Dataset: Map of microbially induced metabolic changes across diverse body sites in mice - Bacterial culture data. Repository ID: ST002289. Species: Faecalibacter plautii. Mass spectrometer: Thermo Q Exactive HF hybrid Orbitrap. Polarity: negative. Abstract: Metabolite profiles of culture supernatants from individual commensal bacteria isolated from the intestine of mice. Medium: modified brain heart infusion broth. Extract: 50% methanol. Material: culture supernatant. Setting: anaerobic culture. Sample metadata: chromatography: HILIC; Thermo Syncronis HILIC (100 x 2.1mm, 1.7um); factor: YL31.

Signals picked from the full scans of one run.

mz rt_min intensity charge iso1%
292.081 4.01 3.8e4 1 16
178.920 4.01 2.6e4 - -
247.108 4.01 1.5e4 - -
352.873 4.01 1.5e4 - -
61.988 4.02 8.4e4 - -
89.040 4.02 8.2e4 - -
318.736 4.02 5.7e4 - -
312.191 4.02 5.2e4 - -
146.982 4.02 4.6e4 - -
339.118 4.02 3.8e4 1 14
132.867 4.02 3.7e4 - -
157.050 4.02 2.6e4 - -
184.061 4.02 2.5e4 - -
364.150 4.02 2.2e4 - -
255.821 4.02 2.0e4 - -
248.059 4.02 2.0e4 - -
278.980 4.02 1.9e4 - -
246.846 4.02 1.8e4 - -
477.102 4.02 1.5e4 - -
285.063 4.02 1.4e4 - -
226.799 4.02 1.1e4 - -
453.270 4.02 1.1e4 - -
283.092 4.02 1.1e4 - -
334.103 4.02 1.1e4 - -
224.802 4.04 7.8e4 - -
193.815 4.04 2.8e4 - -
219.076 4.04 2.5e4 - -
213.888 4.04 2.3e4 - -
226.801 4.04 2.2e4 - -
244.849 4.04 2.0e4 - -
257.818 4.04 1.8e4 - -
310.095 4.04 1.7e4 - -
145.061 4.04 1.5e4 - -
102.056 4.04 1.5e4 - -
89.008 4.05 5.6e4 - -
257.113 4.05 3.8e4 - -
89.031 4.05 1.4e4 - -
295.092 4.06 1.0e5 1 13
387.164 4.06 6.5e4 1 16
183.040 4.06 3.3e4 - -
185.949 4.06 2.5e4 - -
89.019 4.06 1.8e4 - -
352.150 4.06 1.8e4 - -
320.124 4.06 1.4e4 - -
292.093 4.06 1.3e4 - -
275.064 4.06 1.2e4 - -
284.957 4.06 1.1e4 - -
319.090 4.06 1.1e4 - -
244.081 4.07 2.7e4 - -
89.017 4.07 1.4e4 - -
314.134 4.07 1.2e4 - -
139.051 4.07 1.1e4 - -
314.171 4.07 1.1e4 - -
89.030 4.08 1.5e4 - -
148.979 4.08 1.4e4 - -
227.103 4.09 9.4e4 1 8
107.025 4.09 3.3e4 - -
321.063 4.11 5.8e4 1 10
201.087 4.11 3.0e4 - -
121.051 4.11 1.9e4 - -
215.066 4.11 1.3e4 - -
121.971 4.11 1.2e4 - -
68.014 4.12 5.4e4 - -
266.826 4.12 3.6e4 - -
188.056 4.12 1.3e4 - -
212.038 4.13 7.7e4 1 7
249.807 4.13 5.4e4 - -
198.022 4.13 3.5e4 - -
168.066 4.13 2.2e4 - -
205.034 4.13 2.1e4 - -
287.745 4.13 1.9e4 - -
251.077 4.13 1.6e4 - -
439.218 4.13 1.6e4 - -
390.179 4.13 1.4e4 - -
89.009 4.14 4.8e4 - -
182.990 4.14 3.3e4 - -
227.016 4.14 3.3e4 - -
82.954 4.14 3.1e4 - -
162.838 4.14 3.0e4 - -
236.894 4.14 1.9e4 - -
289.742 4.14 1.9e4 - -
136.985 4.14 1.6e4 - -
212.055 4.14 1.5e4 - -
380.712 4.14 1.3e4 - -
309.173 4.14 1.3e4 - -
295.066 4.14 1.1e4 - -
71.014 4.15 9.9e4 - -
222.810 4.15 6.9e4 - -
299.114 4.17 3.2e4 - -
293.178 4.17 2.9e4 - -
242.854 4.17 2.5e4 - -
215.103 4.17 1.4e4 - -
293.048 4.17 1.3e4 - -
273.108 4.17 1.2e4 - -
213.087 4.18 4.4e4 - -
311.097 4.18 4.0e4 - -
197.092 4.18 3.4e4 - -
84.951 4.18 3.3e4 - -
185.949 4.18 2.7e4 - -
178.073 4.18 1.9e4 - -
170.045 4.18 1.3e4 - -
179.879 4.18 1.1e4 - -
89.008 4.19 6.0e4 - -
159.899 4.19 1.7e4 - -
208.851 4.19 1.6e4 - -
345.119 4.19 1.1e4 - -
413.185 4.19 1.1e4 - -
365.118 4.20 1.8e4 - -
138.055 4.20 1.2e4 - -
241.092 4.20 1.2e4 - -
148.043 4.21 9.0e4 - -
191.049 4.21 8.9e4 - -
265.147 4.21 5.4e4 1 14
314.113 4.21 5.4e4 - -
141.066 4.21 4.0e4 - -
412.171 4.21 3.1e4 1 23
182.874 4.21 2.9e4 - -
216.821 4.21 1.8e4 - -
271.901 4.21 1.5e4 - -
288.838 4.21 1.3e4 - -
284.980 4.21 1.3e4 - -
207.038 4.21 1.2e4 - -
265.828 4.21 1.2e4 - -
198.076 4.21 1.2e4 - -
292.859 4.21 1.1e4 - -
388.186 4.22 5.7e4 1 23
197.066 4.22 5.2e4 - -
328.186 4.22 4.7e4 1 14
253.043 4.22 3.4e4 - -
121.913 4.22 2.1e4 - -
206.048 4.22 2.1e4 - -
259.901 4.22 1.8e4 - -
411.223 4.22 1.7e4 - -
183.885 4.22 1.6e4 - -
218.854 4.22 1.2e4 - -
151.060 4.23 7.8e4 - -
222.810 4.23 7.0e4 - -
158.900 4.23 6.6e4 - -
245.817 4.23 3.6e4 - -
343.081 4.23 2.2e4 - -
291.097 4.23 2.0e4 - -
341.063 4.23 1.9e4 - -
169.989 4.23 1.9e4 - -
301.833 4.23 1.2e4 - -
206.854 4.25 7.6e4 - -
305.086 4.25 5.5e4 - -
183.847 4.25 5.0e4 - -
229.860 4.25 4.8e4 - -
208.061 4.25 4.6e4 - -
262.833 4.25 3.8e4 - -
213.124 4.25 3.0e4 - -
239.827 4.25 2.9e4 - -
268.821 4.25 2.9e4 - -
203.905 4.25 2.8e4 - -
155.906 4.25 2.8e4 - -
301.103 4.25 2.8e4 - -
395.118 4.25 2.7e4 - -
214.934 4.25 2.7e4 - -
285.839 4.25 2.7e4 - -
425.202 4.25 2.4e4 - -
201.926 4.25 2.2e4 - -
390.103 4.25 2.2e4 - -
313.868 4.25 2.1e4 - -
274.857 4.25 2.1e4 - -
287.087 4.25 2.0e4 - -
258.924 4.25 1.8e4 - -
399.169 4.25 1.7e4 - -
201.051 4.25 1.6e4 - -
200.880 4.25 1.4e4 - -
97.968 4.25 1.4e4 - -
245.815 4.25 1.3e4 - -
251.851 4.25 1.2e4 - -
288.834 4.25 1.2e4 - -
201.876 4.25 1.2e4 - -
265.830 4.25 1.1e4 - -
290.862 4.26 3.3e4 - -
185.844 4.26 3.0e4 - -
297.934 4.26 1.3e4 - -
260.113 4.26 1.2e4 - -
148.062 4.27 1.1e5 - -
88.040 4.27 8.1e4 - -
131.046 4.27 4.2e4 - -
376.163 4.27 2.1e4 - -
139.039 4.29 1.8e4 - -
95.050 4.29 1.2e4 - -
61.988 4.31 1.0e5 - -
168.989 4.31 4.4e4 - -
144.959 4.31 3.9e4 - -
212.978 4.31 2.7e4 - -
176.874 4.31 2.5e4 - -
202.071 4.31 2.3e4 - -
108.935 4.31 1.8e4 - -
278.827 4.31 1.7e4 - -
229.915 4.31 1.2e4 - -
183.029 4.31 1.1e4 - -
234.954 4.31 1.1e4 - -
222.810 4.32 8.2e4 - -
198.088 4.32 6.0e4 1 7
461.107 4.32 4.1e4 1 20
267.856 4.32 3.4e4 - -
